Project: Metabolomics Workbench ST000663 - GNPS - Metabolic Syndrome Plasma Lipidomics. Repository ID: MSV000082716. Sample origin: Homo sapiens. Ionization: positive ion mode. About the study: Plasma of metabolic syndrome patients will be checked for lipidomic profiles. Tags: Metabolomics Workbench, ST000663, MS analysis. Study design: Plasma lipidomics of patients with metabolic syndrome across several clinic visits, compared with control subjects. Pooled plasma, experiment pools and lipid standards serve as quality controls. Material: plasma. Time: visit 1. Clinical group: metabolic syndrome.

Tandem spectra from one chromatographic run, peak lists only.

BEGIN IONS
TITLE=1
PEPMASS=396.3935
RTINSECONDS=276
55.0595 7
57.0718 2
59.0618 40
71.0883 15
101.0605 18
113.1321 4
119.0685 4
149.0221 100
187.9197 3
247.9627 4
249.0798 25
261.1440 26
295.1936 2
379.2119 48
379.3195 9
396.3964 16
END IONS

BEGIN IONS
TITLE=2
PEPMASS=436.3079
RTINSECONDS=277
85.1035 14
149.0206 58
169.9278 3
208.1412 13
271.9749 7
289.9901 15
376.2841 76
376.3047 21
391.2841 9
394.2862 7
419.1626 100
419.2976 9
419.3164 27
436.3073 43
END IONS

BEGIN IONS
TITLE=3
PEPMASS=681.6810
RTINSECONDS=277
219.1748 6
219.1912 2
343.3498 5
344.3487 100
621.4034 14
639.4299 4
664.4428 6
END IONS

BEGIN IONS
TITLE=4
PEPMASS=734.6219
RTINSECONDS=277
155.0281 6
285.1622 30
285.1694 4
285.1785 4
295.2143 9
303.1736 2
327.0614 5
327.0865 20
344.2391 10
367.1646 10
391.2785 18
397.2916 100
415.3037 57
593.5244 6
696.3544 7
717.4781 10
717.5022 21
734.6268 58
END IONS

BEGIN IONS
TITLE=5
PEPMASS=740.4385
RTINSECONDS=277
88.1151 12
266.9739 5
653.3303 11
667.3309 4
740.4391 100
END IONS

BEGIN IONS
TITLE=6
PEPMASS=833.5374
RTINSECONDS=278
163.1111 4
179.1053 2
217.1571 12
219.1727 32
260.1620 4
306.1080 2
346.1730 7
468.2093 3
486.2205 4
498.2213 3
524.2725 15
552.3362 1
562.3245 10
564.3400 5
575.2567 2
580.3342 3
592.2612 17
630.3178 3
631.3172 3
648.3222 11
686.3842 5
704.3885 8
742.4361 13
760.4431 1
780.4824 3
798.4982 12
816.5046 2
833.5358 100
END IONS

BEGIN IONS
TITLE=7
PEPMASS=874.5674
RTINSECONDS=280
59.0628 100
838.4892 50
END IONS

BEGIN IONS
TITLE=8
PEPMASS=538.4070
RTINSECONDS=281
73.0480 4
137.0618 5
147.0636 3
149.0470 8
183.0647 3
207.0303 20
223.0623 64
225.0428 14
247.1337 3
281.0484 82
289.2857 4
297.0799 6
297.0930 11
299.0623 40
307.3015 11
326.9559 3
400.9892 11
443.3440 6
489.0515 4
503.1059 34
503.1270 7
503.1624 4
503.3730 29
508.1211 3
521.1173 100
521.1774 5
521.3829 4
538.4052 7
END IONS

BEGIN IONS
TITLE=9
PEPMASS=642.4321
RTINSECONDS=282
119.0872 25
223.0575 8
241.0558 4
273.2126 3
274.2119 3
279.1177 4
335.1825 6
337.1773 6
357.2718 6
397.0668 6
453.1210 20
454.1243 3
455.1113 3
456.1351 9
457.1298 5
509.1862 49
510.2006 5
512.1972 25
513.1895 27
565.2580 5
569.2613 29
621.2997 26
624.2912 5
624.3300 13
625.3229 100
625.3595 3
625.4086 75
642.4238 33
END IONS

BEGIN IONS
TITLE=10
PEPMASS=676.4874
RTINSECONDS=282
184.0742 37
676.4894 100
END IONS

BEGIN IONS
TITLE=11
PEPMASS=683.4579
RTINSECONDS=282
223.0504 3
241.2114 4
271.2054 5
272.2046 6
279.1053 6
335.1721 15
336.1777 9
454.1161 7
455.1299 13
500.4376 14
500.4560 4
510.1853 12
510.2006 8
511.1906 41
565.2308 5
566.2467 11
567.2283 3
567.2522 11
567.2778 8
621.3133 5
622.2247 5
622.3049 27
622.3292 14
623.3153 100
623.3976 5
624.4356 29
666.2964 22
666.3466 5
END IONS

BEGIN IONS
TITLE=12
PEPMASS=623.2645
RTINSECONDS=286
205.0430 5
216.1463 10
223.0515 28
224.0535 18
242.0656 5
271.2007 8
272.2083 14
273.2099 9
279.1143 18
280.1198 17
281.1176 8
335.1741 9
336.1779 18
337.1793 8
397.0612 7
398.0571 9
433.1536 6
434.1577 9
435.1650 6
453.1120 7
454.1266 27
455.1273 29
509.1812 24
510.1874 82
511.1884 100
566.2440 43
567.2517 62
621.3138 5
END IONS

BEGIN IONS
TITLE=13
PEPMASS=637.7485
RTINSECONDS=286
215.1415 1
223.0510 6
271.2041 4
279.1127 5
335.1738 7
397.0585 2
453.1202 8
509.1809 31
565.2443 26
619.3183 2
621.3056 100
622.3228 2
END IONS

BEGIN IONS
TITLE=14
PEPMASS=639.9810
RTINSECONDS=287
215.1426 2
216.1464 1
223.0514 8
224.0552 4
241.0619 1
271.2051 3
272.2080 4
279.1139 6
280.1182 5
335.1758 5
336.1794 6
397.0583 2
398.0617 2
434.1550 1
453.1212 7
454.1240 12
509.1832 16
510.1866 43
511.1909 2
565.2451 6
566.2485 33
567.2528 2
620.3097 1
621.3070 3
622.3095 100
623.3162 10
END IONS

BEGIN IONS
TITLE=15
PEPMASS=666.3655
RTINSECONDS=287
159.0730 1
215.1497 1
223.0496 2
433.1503 2
433.1627 1
453.1179 3
509.1844 13
565.2421 10
621.3076 100
664.1879 2
664.2425 1
666.3639 95
END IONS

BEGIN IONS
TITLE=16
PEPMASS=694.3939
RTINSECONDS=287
74.0976 12
184.0827 1
433.1444 2
565.2399 4
579.5345 15
621.2910 4
621.3149 19
694.3977 100
END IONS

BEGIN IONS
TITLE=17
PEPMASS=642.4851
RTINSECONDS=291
205.0457 2
215.1456 2
223.0525 6
225.0594 2
271.2072 5
279.1159 2
280.1211 3
282.1238 3
335.1761 4
336.1777 2
338.1823 3
377.1015 3
397.0581 4
433.1523 5
453.1221 13
456.1322 3
457.1345 3
509.1835 22
511.1920 6
512.1921 10
513.1948 17
565.2386 4
568.2581 6
569.2520 10
569.2882 4
621.3108 11
624.3123 7
625.3199 100
END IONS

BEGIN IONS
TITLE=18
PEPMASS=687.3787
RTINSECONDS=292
184.0733 10
359.1985 1
571.2614 1
627.3146 100
627.7405 1
632.4718 1
645.3237 90
646.2947 11
663.3475 2
670.2634 2
687.3715 8
END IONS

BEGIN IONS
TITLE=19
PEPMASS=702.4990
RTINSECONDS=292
73.0490 2
149.0458 3
184.0734 21
207.0314 3
223.0635 22
266.9984 14
268.9805 2
281.0511 24
285.0086 5
297.0819 16
299.0619 5
315.0921 5
341.0179 37
355.0688 100
359.0287 7
371.1006 99
415.0376 3
429.0876 67
445.1168 68
463.1274 3
503.1028 4
519.1351 7
643.2902 6
644.2939 14
651.1455 4
667.1722 21
685.1897 4
702.5031 64
END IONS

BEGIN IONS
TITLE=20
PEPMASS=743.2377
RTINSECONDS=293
59.0642 22
184.0737 6
743.2321 100
END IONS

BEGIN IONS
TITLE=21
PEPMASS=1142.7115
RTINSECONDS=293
427.3523 1
487.3770 12
509.1845 4
565.2456 5
621.3068 100
638.3342 35
679.3581 1
680.3691 1
1107.6483 1
1107.6906 1
1125.6678 5
1125.6991 9
1142.7163 20
END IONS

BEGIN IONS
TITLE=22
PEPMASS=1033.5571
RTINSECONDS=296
301.1332 1
413.2638 45
624.2991 1
643.2880 79
971.3437 1
971.4707 1
997.4454 1
1033.5605 100
END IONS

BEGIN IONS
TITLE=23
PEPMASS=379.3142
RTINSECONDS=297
55.0575 1
98.9740 3
149.0238 20
172.9416 5
186.9377 3
187.9569 3
196.9467 4
198.9473 2
205.9638 2
214.9542 38
214.9771 2
215.0374 2
232.9642 6
246.9888 2
249.0791 2
256.9640 10
256.9978 4
257.9666 2
258.9472 5
258.9712 4
274.9712 2
275.0078 2
275.0179 3
276.9492 2
276.9776 4
319.0059 3
319.1538 2
379.3181 100
END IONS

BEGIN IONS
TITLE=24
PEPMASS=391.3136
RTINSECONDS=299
57.0722 2
71.0874 4
113.1332 2
121.0285 2
149.0238 100
167.0332 13
261.1489 1
279.1602 6
END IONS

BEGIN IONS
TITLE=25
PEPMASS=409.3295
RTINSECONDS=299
57.0712 6
71.0886 4
72.0905 3
99.1173 3
113.1333 4
121.0351 4
149.0228 100
150.0269 57
151.0732 6
163.0752 2
165.0892 14
167.0328 14
167.0544 2
168.0380 10
177.0936 3
191.1161 6
215.1424 3
244.9208 7
251.1689 3
261.1536 2
262.1559 5
279.0589 3
279.1544 4
280.1599 3
280.1745 6
391.3163 12
392.2867 75
409.3340 39
END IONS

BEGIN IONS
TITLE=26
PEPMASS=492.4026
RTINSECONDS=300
60.0830 2
102.1279 100
251.0500 18
307.1104 19
363.1677 60
411.0932 5
419.2391 26
475.2985 71
END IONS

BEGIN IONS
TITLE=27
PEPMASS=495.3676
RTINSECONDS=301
123.0444 2
125.0607 15
139.0713 2
141.0524 1
153.0543 30
153.0943 1
157.0494 1
165.0915 3
169.0494 5
179.1085 2
209.1136 1
267.1506 2
301.1377 2
363.2903 1
363.3293 3
375.3217 2
391.3121 3
391.3665 3
413.2620 8
417.1301 2
419.3501 100
435.1855 1
435.3754 2
495.3661 55
END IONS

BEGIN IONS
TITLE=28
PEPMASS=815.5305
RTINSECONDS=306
163.1099 3
184.0729 7
219.1730 95
219.1962 1
276.1571 3
338.2727 2
353.2289 4
362.1694 7
574.2661 3
580.3370 20
630.3262 3
658.3728 11
675.5223 9
675.5461 1
675.5718 1
686.3777 24
686.4006 4
697.5225 14
698.5208 5
754.4782 2
754.5034 1
755.4573 4
781.4993 2
784.5541 4
798.4900 23
798.5183 11
815.5242 100
END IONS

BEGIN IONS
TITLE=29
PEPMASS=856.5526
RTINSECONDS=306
59.0638 1
184.0714 6
304.0208 3
355.0788 1
372.0989 1
682.5301 3
682.5928 3
694.5175 3
697.5262 4
698.5303 6
737.4198 3
763.4636 7
776.5596 4
795.5066 1
796.4403 5
796.4933 37
797.5679 4
798.5507 3
839.4828 3
847.4879 3
856.5519 100
END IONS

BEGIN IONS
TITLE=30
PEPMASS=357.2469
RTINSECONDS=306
97.1032 2
121.1014 3
125.0027 8
162.9468 66
180.9608 20
236.2311 8
236.2473 12
264.2753 31
340.3334 9
348.2466 100
357.2500 100
END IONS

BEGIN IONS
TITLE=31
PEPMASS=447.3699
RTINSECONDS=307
189.1176 7
298.9865 5
309.3152 4
357.2500 6
428.3798 31
429.3892 100
429.4220 6
447.3728 9
END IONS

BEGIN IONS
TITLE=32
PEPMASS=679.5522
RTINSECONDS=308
59.0630 9
86.0981 1
124.9995 1
184.0728 39
185.0763 23
186.0769 20
187.0810 6
187.1373 1
219.1770 1
468.4693 1
499.4786 3
599.5021 2
619.3572 3
622.4766 5
623.4717 1
623.4929 2
661.5407 3
675.5241 6
675.5599 2
676.5432 7
677.1639 2
677.3530 2
677.5404 7
679.5500 100
END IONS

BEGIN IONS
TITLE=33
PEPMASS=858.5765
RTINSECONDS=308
59.0631 8
184.0710 2
695.0504 4
698.5188 1
698.5616 3
798.4959 5
858.5757 100
END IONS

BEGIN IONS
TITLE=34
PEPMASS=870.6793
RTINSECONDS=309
149.0203 13
167.0332 6
184.0728 15
185.0734 4
261.1427 4
261.1582 7
279.1543 14
391.2838 100
391.3115 1
396.9597 1
445.3687 11
480.3980 20
639.4645 9
675.5379 4
676.5418 53
682.5439 12
682.5623 2
697.5255 33
698.5281 17
750.4606 4
750.4828 4
810.4595 40
810.4821 10
826.5367 4
852.6132 34
870.6834 20
END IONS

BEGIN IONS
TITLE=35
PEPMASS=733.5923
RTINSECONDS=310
184.0731 33
414.2933 3
673.3691 1
673.4725 2
675.5411 100
698.5596 2
715.4959 1
733.5919 28
END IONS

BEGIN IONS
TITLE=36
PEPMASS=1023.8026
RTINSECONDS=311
184.0720 8
264.2730 2
514.4521 2
518.4944 5
519.5154 2
633.4920 5
638.4491 13
638.4855 3
639.4503 2
675.5344 47
676.5434 2
681.5455 3
681.5699 2
686.5289 3
697.5236 100
697.5856 3
816.5936 1
823.5957 2
843.6022 2
861.6298 5
963.5954 4
963.6655 1
1005.6542 17
1005.7697 2
1006.5419 4
1023.7906 94
END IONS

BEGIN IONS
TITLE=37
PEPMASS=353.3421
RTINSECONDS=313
69.0718 100
86.0964 13
156.1398 5
236.2022 9
285.2788 43
336.1866 8
336.2880 7
END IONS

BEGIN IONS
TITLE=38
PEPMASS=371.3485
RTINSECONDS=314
55.0595 10
57.0750 12
59.0628 100
69.0728 11
86.1005 12
101.0634 23
111.0435 12
118.9200 20
129.0539 34
136.9277 12
162.9465 61
164.9433 10
241.1767 20
259.1918 13
264.2633 16
268.2551 16
268.2658 38
268.9744 39
311.1873 16
353.2220 11
353.3246 24
353.3467 19
354.1941 19
354.2143 21
354.3770 23
355.0678 53
361.7554 23
362.2535 36
END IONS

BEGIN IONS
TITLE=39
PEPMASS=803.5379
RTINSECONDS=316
184.0749 14
185.0739 4
255.1414 1
413.2636 28
429.3764 2
444.2161 4
445.2206 2
503.2907 2
504.2808 4
540.4467 1
540.4722 10
540.5004 4
618.3167 4
664.4623 8
701.5464 2
702.5551 8
718.4158 3
723.5224 3
723.5566 3
725.5548 2
741.5020 7
741.5308 2
772.5300 1
785.5914 22
800.9856 2
803.5264 100
END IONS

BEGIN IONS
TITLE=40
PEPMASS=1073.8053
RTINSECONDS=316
184.0717 1
500.4731 1
540.4596 3
664.4675 17
701.5685 2
702.5398 3
702.5569 1
707.5546 11
707.5804 1
715.5742 1
723.0067 2
723.0688 1
723.5368 91
725.5483 4
739.4854 2
1073.8124 100
END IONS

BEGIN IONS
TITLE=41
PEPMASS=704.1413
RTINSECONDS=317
86.0979 2
124.9995 4
184.0732 100
185.0764 31
186.0784 13
685.5540 3
701.3010 2
END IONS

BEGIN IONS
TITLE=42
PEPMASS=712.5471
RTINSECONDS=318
86.0966 1
124.9999 1
184.0729 50
195.0767 1
280.2629 2
500.4860 6
518.4916 7
540.4725 32
664.4617 52
677.2237 1
679.4982 2
682.4354 1
683.0042 5
683.5585 2
695.4892 3
699.2913 1
701.5546 100
END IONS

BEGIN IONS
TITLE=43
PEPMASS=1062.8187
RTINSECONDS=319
184.0739 8
444.2246 1
500.4694 1
540.4692 5
641.4221 1
664.4641 11
671.4726 1
700.8503 1
701.5553 68
712.5455 6
723.5365 43
724.5543 1
804.0658 2
847.5251 2
1045.6016 2
1045.7225 1
1059.3832 3
1059.4683 1
1062.8127 100
END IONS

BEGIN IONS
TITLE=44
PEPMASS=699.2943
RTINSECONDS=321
59.0618 7
184.0674 100
184.0851 37
640.4426 47
END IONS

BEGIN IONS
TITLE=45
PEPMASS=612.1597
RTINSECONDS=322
73.0461 2
207.0313 16
209.0051 2
223.0647 34
225.0403 8
265.0195 3
266.9974 10
267.0126 3
268.9930 2
281.0520 95
283.0306 3
285.0169 3
297.0824 71
299.0610 37
355.0695 100
371.0961 3
373.0786 17
489.0599 1
595.1353 15
595.1564 6
612.1614 62
END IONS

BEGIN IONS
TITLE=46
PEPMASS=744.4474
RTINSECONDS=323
163.1113 11
165.1370 2
179.1119 2
184.0734 16
203.1369 4
207.1007 2
219.1172 4
219.1748 100
353.2316 5
355.0690 1
429.0840 4
576.2415 3
632.3073 9
632.3296 33
683.5607 5
688.3846 27
688.4170 12
727.4639 2
744.4581 30
END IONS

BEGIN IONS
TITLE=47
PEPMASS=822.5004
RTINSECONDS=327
184.0758 34
432.3551 13
528.4914 3
551.3408 3
586.3288 3
639.4763 6
702.2354 3
714.5353 2
751.5032 3
762.4454 3
778.5443 2
822.5040 100
END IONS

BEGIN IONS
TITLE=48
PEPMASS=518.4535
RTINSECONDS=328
88.0825 2
88.1133 54
165.0896 1
167.0706 3
371.2369 1
399.2711 1
421.3580 1
431.3512 20
438.3744 1
483.3613 2
518.4533 100
END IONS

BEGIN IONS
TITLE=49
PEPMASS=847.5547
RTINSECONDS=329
163.1094 2
205.1556 2
219.1723 15
362.1536 2
401.1903 8
528.4774 5
552.3419 20
556.2360 2
574.2526 2
606.2847 3
662.3423 2
668.4486 2
686.3912 2
687.3900 2
711.5408 1
718.4109 2
770.5033 10
770.5247 6
774.4893 2
785.4774 3
787.5222 100
816.5107 2
827.8458 2
830.5000 3
830.5158 4
830.5300 2
830.5510 6
847.5536 96
END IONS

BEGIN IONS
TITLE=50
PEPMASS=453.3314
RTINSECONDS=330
187.0350 23
188.4520 2
453.3312 100
END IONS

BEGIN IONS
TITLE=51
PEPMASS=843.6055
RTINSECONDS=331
184.0669 13
184.0822 3
187.0368 9
380.2189 7
397.2885 11
412.3805 6
413.2522 6
413.2809 6
450.3004 2
453.3335 100
502.3269 21
728.5826 3
755.5532 13
756.5117 5
756.5424 30
766.5873 5
783.4880 13
783.5443 13
825.5695 16
843.6019 87
END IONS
